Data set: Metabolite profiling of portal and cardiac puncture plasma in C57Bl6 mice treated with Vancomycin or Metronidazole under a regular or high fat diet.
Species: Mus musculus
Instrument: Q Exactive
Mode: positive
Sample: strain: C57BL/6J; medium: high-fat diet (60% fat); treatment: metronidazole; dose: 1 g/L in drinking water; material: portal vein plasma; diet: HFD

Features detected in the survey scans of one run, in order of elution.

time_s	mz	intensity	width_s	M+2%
106	364.194	5.2e5	3	-
106	274.199	5.0e5	9	-
106	409.180	4.7e5	4	-
106	631.235	4.3e5	4	-
106	295.188	3.3e5	3	-
106	402.208	2.8e5	2	-
106	284.183	2.5e5	3	-
106	196.125	2.2e5	7	-
106	165.126	1.8e5	3	-
107	344.204	4.3e5	5	-
107	444.305	3.4e5	2	-
107	282.168	2.3e5	6	-
107	640.617	1.9e5	2	-
107	169.121	1.6e5	5	-
107	281.172	4.9e5	6	-
107	423.211	4.3e5	2	-
107	347.167	4.1e5	2	-
107	193.121	3.9e5	8	-
107	395.165	3.7e5	3	-
107	181.121	3.6e5	2	-
107	508.205	3.0e5	5	-
107	293.172	1.8e5	2	-
107	401.214	2.2e6	5	-
107	455.222	9.9e5	3	-
107	376.193	9.0e5	3	-
107	451.270	8.3e5	4	-
107	419.225	7.2e5	3	-
107	311.181	6.6e5	4	-
107	313.139	6.5e5	3	-
107	641.255	6.3e5	6	-
107	378.246	5.2e5	3	-
107	143.106	4.9e5	4	-
107	370.105	4.0e5	3	-
107	216.158	3.5e5	4	-
107	268.153	3.3e5	5	-
107	226.106	2.6e5	3	-
107	566.546	2.3e5	2	-
107	298.199	1.9e5	3	-
107	473.271	1.8e5	3	-
107	303.205	1.8e5	2	-
107	369.187	1.7e5	3	-
107	538.516	9.8e5	3	-
107	254.137	7.1e5	4	-
107	97.101	6.0e5	3	-
107	237.110	5.7e5	5	-
107	107.085	5.3e5	4	-
107	83.084	3.6e5	2	-
107	330.150	3.2e5	4	-
107	341.230	2.6e5	2	-
107	350.178	2.6e5	2	-
107	270.130	2.6e5	5	-
107	347.157	2.5e5	4	-
107	454.170	2.5e5	5	-
108	239.162	2.3e6	4	-
108	383.237	1.8e6	3	-
108	320.240	1.2e6	4	-
108	232.153	9.9e5	6	-
108	441.206	9.3e5	3	-
108	520.505	4.4e5	3	-
108	323.180	4.3e5	3	-
108	221.116	3.9e5	4	-
108	242.181	3.6e5	4	-
108	207.137	3.4e5	2	-
108	365.190	3.2e5	4	-
108	322.183	2.7e5	2	-
108	218.116	2.3e5	3	-
108	288.215	1.9e5	3	-
108	422.235	1.7e6	4	-
108	329.193	1.2e6	5	-
108	223.131	1.1e6	6	-
108	225.147	8.0e5	6	-
108	109.101	5.8e5	6	-
108	287.147	5.7e5	5	-
108	375.152	5.5e5	3	-
108	347.204	2.8e5	4	-
108	359.240	2.8e5	2	-
108	508.309	2.5e5	4	-
108	639.745	2.3e5	3	-
108	219.100	2.3e5	2	-
108	336.199	1.9e5	2	-
108	437.190	1.9e6	3	-
108	387.199	1.7e6	5	-
108	239.126	1.2e6	7	-
108	347.240	1.2e6	4	-
108	269.127	1.0e6	5	-
108	153.090	9.7e5	5	-
108	421.229	7.0e5	2	-
108	369.222	4.3e5	1	-
108	256.225	2.6e5	2	-
108	389.168	2.0e5	2	-
108	214.142	2.0e5	3	-
109	212.019	2.7e6	3	13
109	269.173	2.6e6	4	-
109	135.080	2.2e6	3	-
109	285.092	1.1e6	3	-
109	283.149	1.0e6	2	-
109	267.157	7.1e5	9	-
109	397.198	6.5e5	3	-
109	427.191	6.2e5	3	-
109	240.166	5.4e5	3	-
